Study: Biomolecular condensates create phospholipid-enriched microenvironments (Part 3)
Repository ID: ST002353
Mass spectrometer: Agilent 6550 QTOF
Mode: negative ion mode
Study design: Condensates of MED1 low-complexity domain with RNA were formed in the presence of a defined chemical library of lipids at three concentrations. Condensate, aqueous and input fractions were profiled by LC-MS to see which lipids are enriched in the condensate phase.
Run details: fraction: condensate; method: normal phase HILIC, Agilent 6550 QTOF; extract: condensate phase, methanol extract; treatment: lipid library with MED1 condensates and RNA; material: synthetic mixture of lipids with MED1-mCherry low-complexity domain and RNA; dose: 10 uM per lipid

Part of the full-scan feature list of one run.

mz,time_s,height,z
68.995,36,4.6e5,-
417.072,37,2.2e6,1
253.000,37,7.1e5,1
317.027,37,4.0e5,2
435.082,37,2.3e5,1
165.019,37,1.5e5,-
324.033,37,1.4e5,2
219.488,37,1.4e5,2
433.066,37,1.4e5,-
649.072,37,1.3e5,-
333.038,37,1.0e5,-
340.045,37,9.1e4,-
268.994,37,8.1e4,-
373.082,37,7.6e4,-
285.990,37,7.2e4,-
164.034,37,7.0e4,-
634.076,37,6.6e4,-
310.035,37,6.5e4,-
273.034,37,6.2e4,-
316.533,37,6.0e4,-
326.532,37,4.6e4,-
325.032,37,4.4e4,-
59.014,38,1.4e6,1
283.264,38,5.4e5,1
255.233,38,4.5e5,1
389.051,38,3.5e5,1
155.002,38,2.1e5,-
636.085,38,1.6e5,-
227.201,38,1.5e5,-
233.155,38,1.4e5,1
329.032,38,1.3e5,-
650.098,38,1.2e5,1
96.961,38,1.1e5,-
637.090,38,1.1e5,-
658.066,38,9.8e4,1
607.134,38,9.4e4,-
449.098,38,9.2e4,-
445.066,38,8.7e4,-
269.248,38,8.7e4,-
241.217,38,6.2e4,-
431.087,38,5.4e4,-
206.998,38,5.1e4,-
223.134,38,4.9e4,-
359.014,38,4.6e4,-
121.030,38,4.5e4,-
201.957,38,4.3e4,-
199.170,38,4.2e4,-
313.064,39,3.6e5,-
418.031,40,2.7e5,1
172.958,40,2.0e5,-
164.012,40,1.7e5,-
292.891,40,1.1e5,-
335.046,40,1.1e5,-
162.983,40,7.8e4,-
305.099,40,7.3e4,-
88.988,40,6.6e4,-
621.122,40,6.4e4,-
156.025,40,5.3e4,-
194.989,40,4.6e4,-
174.948,40,4.6e4,-
454.000,40,4.6e4,-
157.123,40,4.3e4,-
143.107,40,4.2e4,-
232.925,41,5.1e5,-
351.220,41,9.0e4,-
292.945,41,7.5e4,-
310.901,41,6.2e4,-
100.934,41,5.1e4,-
314.063,41,5.1e4,-
171.139,41,4.2e4,-
239.129,42,7.6e4,-
241.108,42,5.5e4,-
379.251,43,1.0e5,-
233.924,43,7.9e4,-
234.922,43,7.3e4,-
248.974,45,1.5e6,-
144.993,45,1.2e5,-
94.995,45,9.6e4,-
170.082,45,6.5e4,-
352.215,45,5.8e4,-
138.985,45,4.5e4,-
115.921,46,1.2e5,-
130.944,46,7.4e4,-
158.939,46,6.5e4,-
158.106,46,4.7e4,-
188.983,46,4.3e4,-
473.032,46,4.2e4,-
116.929,47,4.0e5,-
100.004,47,5.8e4,-
187.072,47,4.7e4,-
195.906,47,4.2e4,-
291.086,48,2.4e7,1
145.039,48,1.9e6,1
391.009,48,8.9e5,1
123.044,48,3.1e5,-
605.154,48,2.7e5,1
194.906,48,2.5e5,-
145.540,48,2.0e5,-
351.049,48,1.4e5,-
247.093,48,1.4e5,-
273.072,48,1.0e5,-
369.060,48,9.9e4,-
72.993,48,6.2e4,-
117.929,49,5.5e4,-
389.015,49,5.5e4,-
118.993,49,4.5e4,-
465.304,52,3.1e5,1
321.210,52,5.5e4,-
718.212,52,4.5e4,-
339.200,53,3.5e6,1
265.148,53,2.0e6,1
279.164,53,1.6e6,1
323.190,53,6.1e5,1
98.949,53,3.9e5,-
293.179,53,3.6e5,1
309.174,53,3.5e5,1
417.210,53,2.5e5,1
421.226,53,2.4e5,1
367.218,53,1.8e5,-
100.946,53,1.4e5,-
353.206,53,1.1e5,-
337.202,53,1.0e5,-
307.194,53,9.3e4,-
757.396,53,6.3e4,1
403.194,53,4.2e4,-
617.275,54,1.5e6,1
603.259,54,1.4e6,1
631.291,54,9.7e5,1
589.243,54,3.8e5,1
709.300,54,8.3e4,-
659.308,54,4.9e4,-
95.952,54,4.4e4,-
298.946,55,2.4e7,1
649.125,55,5.6e5,1
557.238,55,5.3e5,1
571.254,55,3.9e5,1
615.279,55,1.6e5,1
342.944,55,1.5e5,-
601.264,55,9.6e4,1
585.269,55,8.3e4,-
294.952,56,1.1e5,-
713.316,56,4.4e4,-
280.953,57,5.6e5,1
421.942,57,2.4e5,-
615.919,57,1.8e5,-
296.951,57,6.0e4,-
260.965,57,5.1e4,-
260.947,57,5.0e4,-
435.958,58,1.4e6,1
451.952,58,1.1e5,-
489.277,60,3.9e5,1
605.354,60,4.7e4,-
325.185,63,4.9e6,1
591.339,64,4.5e4,-
311.169,65,5.0e6,1
432.278,65,8.1e4,1
168.990,66,1.1e5,-
297.154,67,1.5e6,1
665.391,67,1.3e5,1
679.406,67,4.2e4,1
637.360,68,2.6e5,1
651.375,68,2.4e5,1
623.344,68,1.7e5,1
473.282,69,1.7e5,1
609.328,70,7.0e4,1
216.967,71,1.0e5,1
645.320,72,4.6e4,-
659.338,73,5.2e4,1
673.356,74,4.6e4,1
664.308,77,1.2e5,1
692.339,77,5.4e4,1
635.409,77,4.4e4,1
636.277,78,1.7e5,1
608.246,78,1.4e5,1
681.270,78,7.9e4,1
580.214,78,7.7e4,1
956.118,78,7.4e4,1
970.134,78,6.6e4,1
984.149,78,5.5e4,1
962.326,78,4.3e4,1
946.350,79,1.2e6,1
1195.528,79,1.1e5,1
1209.544,79,8.5e4,1
653.241,79,7.4e4,1
942.102,79,6.5e4,1
928.086,79,5.1e4,1
724.973,79,4.9e4,1
1223.559,79,4.7e4,1
801.984,80,5.8e5,1
522.322,80,1.1e5,1
858.010,80,7.2e4,1
872.026,80,5.1e4,1
473.301,81,3.2e5,1
698.285,81,4.5e4,1
309.102,82,5.6e4,1
183.005,82,4.2e4,-
161.914,83,2.8e5,-
640.479,83,2.0e5,1
349.096,83,9.5e4,1
124.985,83,5.3e4,-
396.146,84,1.2e5,1
410.162,84,8.5e4,1
684.505,84,5.7e4,-
424.177,84,4.6e4,-
382.130,84,4.5e4,-
146.966,85,2.2e5,-
624.484,85,2.1e5,1
403.066,85,1.7e5,1
453.235,85,1.7e5,1
626.499,85,9.0e4,-
499.102,85,5.9e4,1
61.988,86,3.2e6,-
281.249,86,3.4e5,1
283.265,86,3.1e5,1
672.405,86,7.4e4,1
437.241,87,2.4e6,1
255.234,87,1.2e6,1
110.976,87,4.0e5,-
207.013,87,3.9e5,1
686.420,87,1.9e5,1
700.436,87,1.3e5,1
395.136,87,1.0e5,-
714.451,87,6.7e4,-
279.233,87,6.3e4,-
546.263,87,5.0e4,-
253.218,87,4.2e4,-
171.012,88,5.2e5,1
860.534,88,2.5e5,1
227.202,88,2.0e5,1
180.034,88,5.1e4,-
355.965,88,5.0e4,-
485.283,89,3.9e6,1
133.992,89,3.3e6,1
473.285,89,2.8e5,1
80.965,89,2.1e5,-
268.991,89,1.8e5,1
290.973,89,1.1e5,-
218.982,89,9.7e4,-
490.984,89,7.3e4,-
200.003,89,6.3e4,-
519.015,89,5.5e4,-
488.237,89,5.4e4,1
427.989,89,4.7e4,-
112.986,90,6.6e5,1
68.996,90,1.1e5,-
448.174,90,6.3e4,1
356.172,90,4.7e4,-
309.171,91,2.4e5,1
269.140,91,8.4e4,-
351.079,92,7.7e4,-
353.200,92,4.3e4,-
426.083,93,1.2e6,1
415.208,93,1.1e5,-
463.101,93,1.0e5,1
352.213,93,5.8e4,-
448.063,93,5.8e4,1
388.189,93,5.5e4,-
155.866,93,4.4e4,-
447.307,93,4.3e4,1
129.024,93,4.3e4,-
777.373,94,7.2e4,1
349.988,94,6.8e4,-
153.869,94,6.5e4,-
372.303,94,5.5e4,1
188.981,95,2.3e5,-
322.969,95,1.2e5,-
218.939,95,1.1e5,-
190.979,95,9.5e4,-
121.030,95,5.8e4,-
421.291,95,5.5e4,1
220.936,95,4.7e4,-
511.251,95,4.7e4,1
410.222,96,4.1e5,1
370.934,96,1.6e5,1
183.066,96,1.2e5,1
397.954,96,1.1e5,-
394.273,96,5.5e4,1
376.059,96,5.3e4,1
484.232,96,4.7e4,-
391.010,96,4.6e4,-
605.155,97,1.7e5,1
186.967,98,1.6e6,1
34.968,98,4.5e5,-
59.014,98,3.0e5,-
313.065,98,2.8e5,1
36.965,98,2.3e5,-
211.012,98,1.6e5,-
241.108,98,1.2e5,1
190.960,98,5.1e4,-
522.931,98,5.0e4,1
288.014,99,1.2e6,1
153.006,99,3.4e5,1
315.035,99,2.9e5,1
365.982,99,2.2e5,1
404.293,99,5.6e4,1
423.040,100,8.8e5,-
338.963,100,7.1e5,1
548.017,100,1.9e5,1
425.036,100,1.6e5,-
214.988,100,1.3e5,-
252.035,100,7.6e4,-
492.956,100,7.3e4,-
575.035,100,5.7e4,-
342.957,100,5.3e4,-
396.021,101,2.2e6,1
400.015,101,1.6e5,-
360.044,101,1.4e5,-
603.058,101,5.1e4,-
554.273,102,1.4e5,-
170.083,102,1.4e5,-
745.504,102,1.1e5,-
318.024,102,5.2e4,-
721.502,103,2.2e5,1
773.533,103,9.4e4,1
747.517,103,6.5e4,-
719.483,103,6.3e4,-
291.085,104,2.3e7,1
391.226,104,8.0e5,1
683.316,104,1.9e5,1
247.094,104,1.1e5,-
273.072,104,8.2e4,-
333.220,104,5.1e4,-
290.099,104,4.5e4,-
919.329,105,5.0e4,1
306.025,107,1.2e5,-
308.022,107,4.7e4,-
305.180,108,8.5e4,-
312.908,109,1.3e5,-
330.919,109,1.2e5,-
258.921,109,8.7e4,-
314.906,109,6.1e4,-
332.917,109,5.8e4,-
198.957,109,4.3e4,-
571.165,110,5.9e4,-
286.912,110,4.4e4,-
561.488,111,6.9e4,1
170.998,112,8.3e4,-
351.049,112,7.9e4,-
1013.592,112,6.2e4,1
809.522,112,6.1e4,1
369.059,112,5.5e4,-
165.020,113,1.8e5,1
255.035,113,4.9e4,-
200.989,114,2.4e5,-
168.965,114,5.6e4,-
234.005,114,5.6e4,-
153.869,114,5.3e4,-
214.099,114,4.3e4,-
213.010,114,4.3e4,-
130.958,115,1.6e5,-
132.955,115,6.3e4,-
605.155,115,4.8e4,-
153.013,116,6.0e4,-
267.015,117,1.6e5,1
326.031,118,1.2e5,1
197.012,118,8.9e4,-
417.073,119,1.7e5,1
233.155,119,8.7e4,-
293.176,119,8.4e4,-
309.171,119,7.9e4,-
253.002,119,6.9e4,-
154.966,120,3.3e5,-
182.998,120,9.2e4,-
182.022,120,4.9e4,-
96.960,121,6.4e4,-
252.016,123,6.6e4,-
261.015,123,6.0e4,-
342.002,123,6.0e4,-
343.996,124,9.1e5,1
168.982,124,1.2e5,-
296.066,124,1.1e5,-
208.935,125,1.2e6,-
210.932,125,4.6e5,-
209.935,125,1.2e5,-
278.153,125,1.2e5,-
172.958,125,6.5e4,-
211.932,125,4.6e4,-
242.176,127,3.3e5,1
312.909,128,1.5e5,1
336.899,128,6.7e4,-
286.912,128,6.2e4,-
228.161,128,4.5e4,-
258.922,129,8.1e4,-
279.039,129,4.5e4,-
431.220,129,4.4e4,-
691.397,130,5.4e4,-
198.955,130,4.3e4,-
330.919,131,1.2e5,1
522.372,135,8.8e4,1
388.190,136,1.2e5,-
352.213,136,1.0e5,-
92.928,137,2.1e5,-
454.309,137,7.6e4,-
94.925,138,1.5e5,-
390.187,139,4.2e4,-
272.994,146,5.2e4,-
403.067,147,4.6e5,1
214.048,148,4.8e4,-
248.081,149,4.4e5,2
110.977,149,4.3e5,-
